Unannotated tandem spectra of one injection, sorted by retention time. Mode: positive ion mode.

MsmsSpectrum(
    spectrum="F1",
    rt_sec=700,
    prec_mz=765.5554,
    mz_array=[189.1593, 215.0879, 219.0936, 237.1108, 265.1073, 265.2578, 278.1036, 281.0992, 283.1144, 306.1732, 379.1749, 453.3030, 706.4520, 761.5228, 761.5859, 762.5938, 763.4581, 765.5458],
    intensity_array=[7, 9, 7, 9, 15, 7, 9, 10, 14, 10, 7, 9, 8, 10, 8, 10, 51, 100]
)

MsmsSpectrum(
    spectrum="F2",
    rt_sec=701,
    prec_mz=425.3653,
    mz_array=[122.0946, 149.1308, 168.0979, 169.1001, 171.1150, 213.1629, 243.1238, 379.3422, 391.3225, 407.3442, 409.2892, 409.3487, 411.3542, 422.3476, 423.1982, 423.2707, 423.3621, 425.3611],
    intensity_array=[4, 6, 4, 7, 5, 4, 4, 4, 4, 10, 5, 4, 4, 5, 4, 11, 8, 100]
)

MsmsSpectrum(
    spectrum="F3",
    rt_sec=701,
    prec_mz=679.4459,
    mz_array=[193.0834, 217.0876, 233.0816, 239.0903, 251.0952, 264.2664, 279.0854, 405.1288, 505.2820, 561.3359, 565.3006, 617.3976, 618.4031, 676.4694, 677.3401, 677.4221, 677.4930, 679.4390],
    intensity_array=[7, 5, 6, 9, 7, 5, 13, 9, 9, 4, 6, 11, 6, 5, 7, 52, 100, 36]
)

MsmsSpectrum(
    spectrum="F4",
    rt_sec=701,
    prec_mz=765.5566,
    mz_array=[281.1016, 283.1160, 287.0833, 289.1723, 305.1051, 395.3470, 429.3269, 430.3213, 489.2832, 533.3141, 704.4491, 705.4488, 761.4988, 761.5809, 762.4913, 763.4583, 763.5247, 765.5480],
    intensity_array=[7, 8, 7, 6, 11, 8, 7, 6, 6, 7, 7, 9, 6, 8, 12, 25, 12, 100]
)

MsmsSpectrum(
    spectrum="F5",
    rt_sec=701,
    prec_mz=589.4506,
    mz_array=[128.1105, 146.1193, 156.0716, 173.0749, 173.1115, 186.0873, 190.1262, 199.1571, 304.1584, 337.1546, 367.1544, 397.2629, 463.3984, 479.2567, 487.4066, 587.2108, 587.4113, 589.4438],
    intensity_array=[5, 10, 6, 5, 7, 5, 6, 5, 6, 8, 5, 5, 6, 9, 6, 6, 20, 100]
)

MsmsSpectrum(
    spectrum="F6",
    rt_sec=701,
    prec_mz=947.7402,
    mz_array=[169.0562, 358.1844, 427.2046, 464.3782, 485.3605, 486.3641, 487.3711, 490.4157, 529.3926, 550.2171, 561.3806, 583.4241, 835.5272, 943.7305, 944.5604, 945.6043],
    intensity_array=[5, 5, 5, 6, 100, 31, 16, 5, 5, 5, 5, 5, 5, 8, 16, 8]
)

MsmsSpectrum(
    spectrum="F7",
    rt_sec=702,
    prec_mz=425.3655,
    mz_array=[135.1141, 144.0694, 151.0312, 159.1178, 175.1111, 191.1792, 197.1498, 201.0786, 203.0972, 216.0917, 271.2022, 310.2164, 382.7290, 393.3461, 411.3492, 421.7468, 423.2702, 425.3605],
    intensity_array=[2, 2, 2, 2, 2, 2, 2, 2, 2, 2, 2, 2, 2, 2, 3, 2, 4, 100]
)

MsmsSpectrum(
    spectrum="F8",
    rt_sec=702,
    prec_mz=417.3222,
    mz_array=[131.0844, 135.1157, 149.0202, 163.0594, 175.0567, 199.1486, 203.1770, 229.1957, 231.2054, 240.1722, 253.2979, 361.2547, 396.3490, 397.3430, 403.3715, 404.3993, 415.3016, 415.3541],
    intensity_array=[46, 50, 52, 42, 64, 45, 36, 34, 48, 35, 51, 36, 35, 45, 95, 41, 100, 81]
)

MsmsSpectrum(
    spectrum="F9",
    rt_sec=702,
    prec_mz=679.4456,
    mz_array=[193.0853, 217.1025, 221.0814, 233.0825, 239.0897, 261.0748, 279.0873, 355.0926, 405.1280, 505.2804, 507.2814, 567.3148, 619.4149, 677.4229, 677.4948, 679.4382],
    intensity_array=[5, 6, 7, 7, 7, 6, 8, 4, 8, 9, 6, 4, 5, 59, 100, 32]
)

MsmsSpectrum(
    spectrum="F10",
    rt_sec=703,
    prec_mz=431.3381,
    mz_array=[109.1015, 145.0977, 201.1327, 215.1419, 393.3495, 411.3641, 429.3192, 429.3727, 431.3331],
    intensity_array=[5, 5, 5, 5, 4, 4, 27, 100, 21]
)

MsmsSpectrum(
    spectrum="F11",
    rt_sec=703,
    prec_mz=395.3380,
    mz_array=[95.0889, 97.0988, 109.1010, 111.1171, 121.0622, 121.0982, 142.0546, 143.0876, 149.1325, 179.1779, 213.2158, 219.1850, 375.3254, 377.1798, 393.1732, 393.2104, 393.3203, 395.3324],
    intensity_array=[7, 10, 11, 6, 10, 10, 8, 7, 9, 6, 6, 7, 7, 6, 7, 17, 62, 100]
)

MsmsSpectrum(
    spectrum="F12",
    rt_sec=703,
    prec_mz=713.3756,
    mz_array=[121.0644, 165.0923, 175.1033, 193.1243, 292.2070, 349.1971, 511.3282, 535.2692, 536.2759, 573.3951, 685.3680, 699.5337, 709.4614, 710.4719, 711.3875, 711.4734, 711.5332, 713.3675],
    intensity_array=[7, 7, 7, 7, 6, 8, 7, 26, 21, 7, 9, 9, 33, 32, 9, 17, 14, 100]
)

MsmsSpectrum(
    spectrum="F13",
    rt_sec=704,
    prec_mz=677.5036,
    mz_array=[187.0765, 193.0869, 222.0833, 233.0810, 237.0753, 239.0904, 251.0918, 264.2684, 279.0856, 289.1422, 505.2731, 562.3292, 567.2985, 617.4009, 619.4296, 674.4601, 675.4670, 677.4969],
    intensity_array=[3, 3, 2, 5, 6, 9, 3, 3, 11, 4, 4, 3, 4, 4, 3, 7, 6, 100]
)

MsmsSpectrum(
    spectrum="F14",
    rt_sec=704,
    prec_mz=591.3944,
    mz_array=[146.1182, 149.0605, 156.0720, 171.0610, 193.0514, 211.0640, 213.0726, 267.1237, 423.1995, 479.2581, 480.2668, 481.2757, 574.4902, 588.3882, 588.4294, 588.6094, 589.4457, 591.3859],
    intensity_array=[4, 4, 5, 5, 4, 3, 4, 3, 4, 10, 4, 4, 3, 5, 4, 3, 68, 100]
)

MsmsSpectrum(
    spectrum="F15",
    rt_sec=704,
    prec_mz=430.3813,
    mz_array=[105.0675, 123.1167, 131.0867, 147.1200, 149.1345, 157.1019, 159.1165, 175.1119, 177.1621, 185.1311, 187.1472, 215.1400, 253.1947, 313.2849, 411.3629, 427.3098, 427.3662, 428.2986],
    intensity_array=[78, 87, 96, 88, 94, 61, 100, 96, 60, 62, 71, 67, 63, 59, 86, 61, 98, 85]
)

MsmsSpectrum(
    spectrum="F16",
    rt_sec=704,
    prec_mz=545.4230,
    mz_array=[122.0996, 128.1062, 135.1109, 142.0618, 155.0687, 215.0356, 285.0953, 293.1416, 390.2751, 427.2065, 448.3596, 501.3071, 528.4532, 529.4111, 542.4530, 543.2512, 543.3729, 543.4372],
    intensity_array=[41, 42, 56, 91, 57, 65, 46, 68, 55, 40, 42, 49, 44, 61, 42, 86, 100, 91]
)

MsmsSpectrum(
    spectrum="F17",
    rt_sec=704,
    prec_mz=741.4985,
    mz_array=[145.1025, 163.0744, 164.0828, 181.0510, 253.0715, 260.1361, 380.3077, 384.2086, 391.2043, 445.2527, 495.3384, 523.3082, 526.2310, 685.4738, 738.5106, 739.4141, 739.4818, 741.4904],
    intensity_array=[9, 16, 10, 24, 25, 12, 10, 11, 11, 9, 11, 26, 9, 8, 13, 10, 11, 100]
)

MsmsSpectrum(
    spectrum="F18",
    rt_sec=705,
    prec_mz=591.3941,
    mz_array=[146.1190, 156.0777, 165.0533, 167.0696, 193.0496, 211.0600, 213.0785, 369.1557, 377.1957, 423.2025, 479.2619, 480.2679, 481.2808, 503.2450, 531.3655, 535.3191, 589.4449, 591.3871],
    intensity_array=[3, 7, 3, 3, 6, 5, 5, 3, 3, 5, 18, 5, 3, 3, 3, 3, 55, 100]
)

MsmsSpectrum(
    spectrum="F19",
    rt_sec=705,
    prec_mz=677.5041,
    mz_array=[193.0873, 205.0889, 207.1006, 233.0814, 237.0794, 237.1148, 239.0915, 261.0700, 279.0843, 293.1756, 317.2187, 505.2924, 617.4072, 660.6560, 674.4670, 674.5407, 675.4634, 677.4978],
    intensity_array=[5, 3, 2, 4, 4, 4, 9, 3, 4, 4, 3, 3, 3, 3, 4, 3, 6, 100]
)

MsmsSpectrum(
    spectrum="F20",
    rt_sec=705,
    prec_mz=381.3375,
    mz_array=[109.1068, 115.0747, 121.0991, 137.1393, 159.1270, 161.1340, 201.1721, 215.1730, 255.2118, 337.3659, 378.3776, 379.1296, 379.1880, 379.3119, 379.3704, 381.3351],
    intensity_array=[3, 4, 2, 3, 3, 2, 2, 2, 3, 3, 3, 3, 3, 3, 3, 100]
)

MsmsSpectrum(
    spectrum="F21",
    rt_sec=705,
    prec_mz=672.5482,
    mz_array=[147.0642, 210.0794, 237.0736, 269.1341, 279.0870, 353.1666, 456.3004, 485.3183, 522.3611, 557.3741, 575.5004, 611.4702, 669.4428, 669.4852, 669.6217, 670.4862, 670.6189, 672.5432],
    intensity_array=[36, 38, 43, 47, 38, 30, 33, 31, 41, 33, 36, 34, 55, 33, 47, 63, 32, 100]
)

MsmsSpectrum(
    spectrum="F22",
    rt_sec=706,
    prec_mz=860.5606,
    mz_array=[314.1771, 321.1299, 333.1881, 354.1718, 360.1823, 361.1836, 378.1902, 381.3282, 418.1924, 419.3421, 425.3632, 429.3729, 433.3477, 441.2964, 800.5412, 801.5377, 858.5337, 860.5508],
    intensity_array=[9, 13, 8, 13, 23, 8, 10, 19, 9, 13, 9, 22, 15, 11, 11, 8, 42, 100]
)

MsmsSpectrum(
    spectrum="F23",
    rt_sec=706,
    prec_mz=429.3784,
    mz_array=[95.0846, 107.0876, 133.1016, 135.1195, 143.0884, 145.1015, 147.1170, 149.1310, 157.1017, 159.1161, 161.0964, 163.1138, 163.1504, 175.1125, 187.1483, 393.3563, 411.3649, 429.3749],
    intensity_array=[5, 4, 6, 7, 4, 6, 8, 5, 6, 9, 4, 4, 5, 15, 6, 5, 9, 100]
)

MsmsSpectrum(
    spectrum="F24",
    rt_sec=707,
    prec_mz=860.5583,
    mz_array=[286.1826, 321.1373, 326.1719, 332.1856, 354.1705, 360.1841, 361.1822, 378.1910, 382.1680, 418.1905, 429.3679, 441.3007, 442.2985, 519.2975, 800.5244, 857.6324, 858.5356, 860.5491],
    intensity_array=[9, 18, 12, 11, 9, 13, 9, 9, 9, 9, 16, 17, 17, 9, 20, 9, 39, 100]
)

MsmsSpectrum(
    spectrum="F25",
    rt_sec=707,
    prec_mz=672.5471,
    mz_array=[187.1139, 237.0756, 239.0990, 279.0878, 368.2081, 456.2935, 512.3531, 529.3779, 615.4868, 637.5535, 655.5044, 656.5151, 669.4800, 669.6205, 670.4050, 670.4717, 670.5024, 672.5410],
    intensity_array=[35, 47, 37, 35, 34, 30, 44, 33, 30, 29, 72, 35, 43, 32, 36, 43, 49, 100]
)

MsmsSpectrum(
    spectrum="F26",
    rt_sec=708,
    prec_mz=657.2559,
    mz_array=[495.1771, 502.2331, 520.1876, 529.3664, 538.2117, 565.2040, 572.2371, 579.2168, 580.2215, 581.2135, 607.2106, 608.2146, 609.2081, 639.2377, 640.2440, 641.2385, 655.4996, 657.2489],
    intensity_array=[4, 5, 5, 9, 4, 5, 6, 28, 10, 18, 25, 11, 7, 33, 11, 10, 5, 100]
)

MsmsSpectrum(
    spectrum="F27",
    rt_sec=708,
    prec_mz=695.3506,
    mz_array=[223.1042, 386.2270, 493.2587, 498.3489, 535.3110, 565.2812, 566.2876, 567.2892, 580.3065, 589.2789, 593.3160, 608.3390, 609.3372, 691.4564, 692.4703, 693.3227, 693.4711, 695.3457],
    intensity_array=[7, 7, 14, 7, 7, 6, 15, 9, 8, 7, 6, 30, 12, 6, 26, 6, 20, 100]
)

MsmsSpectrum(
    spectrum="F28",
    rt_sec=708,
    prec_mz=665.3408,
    mz_array=[146.1233, 359.0343, 429.0870, 473.2322, 503.2396, 531.2414, 532.2391, 549.2518, 549.3138, 559.2323, 560.2404, 573.2857, 574.2876, 591.2656, 601.2864, 633.3074, 663.4512, 665.3355],
    intensity_array=[12, 19, 18, 15, 17, 32, 17, 11, 12, 21, 17, 40, 30, 12, 11, 21, 15, 100]
)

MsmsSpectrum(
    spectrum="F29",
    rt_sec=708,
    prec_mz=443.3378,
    mz_array=[109.1008, 123.0774, 157.1048, 175.0585, 177.1675, 189.0751, 201.0747, 215.0973, 245.2230, 282.9477, 315.1441, 320.6687, 389.4278, 405.3225, 441.2305, 441.3028, 441.3739, 443.3349],
    intensity_array=[8, 8, 8, 8, 10, 11, 9, 8, 10, 8, 10, 9, 9, 8, 9, 94, 100, 74]
)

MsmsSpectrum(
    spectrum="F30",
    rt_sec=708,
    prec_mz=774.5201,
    mz_array=[184.0728, 231.1034, 277.1092, 288.1616, 290.1778, 295.1181, 296.1204, 305.1866, 306.1714, 310.1590, 332.1446, 334.1622, 381.3346, 714.4950, 715.4951, 717.4594, 772.4978, 774.5148],
    intensity_array=[11, 8, 18, 9, 7, 17, 7, 7, 9, 9, 9, 22, 29, 18, 8, 9, 25, 100]
)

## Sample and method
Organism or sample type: Cyanobacteria
Instrument: maXis
Preparation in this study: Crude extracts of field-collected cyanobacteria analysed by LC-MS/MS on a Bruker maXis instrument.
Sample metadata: material: field-collected marine cyanobacteria crude extract; method: maXis LC-MS/MS
Study: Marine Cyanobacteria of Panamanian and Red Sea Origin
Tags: cyanobacteria
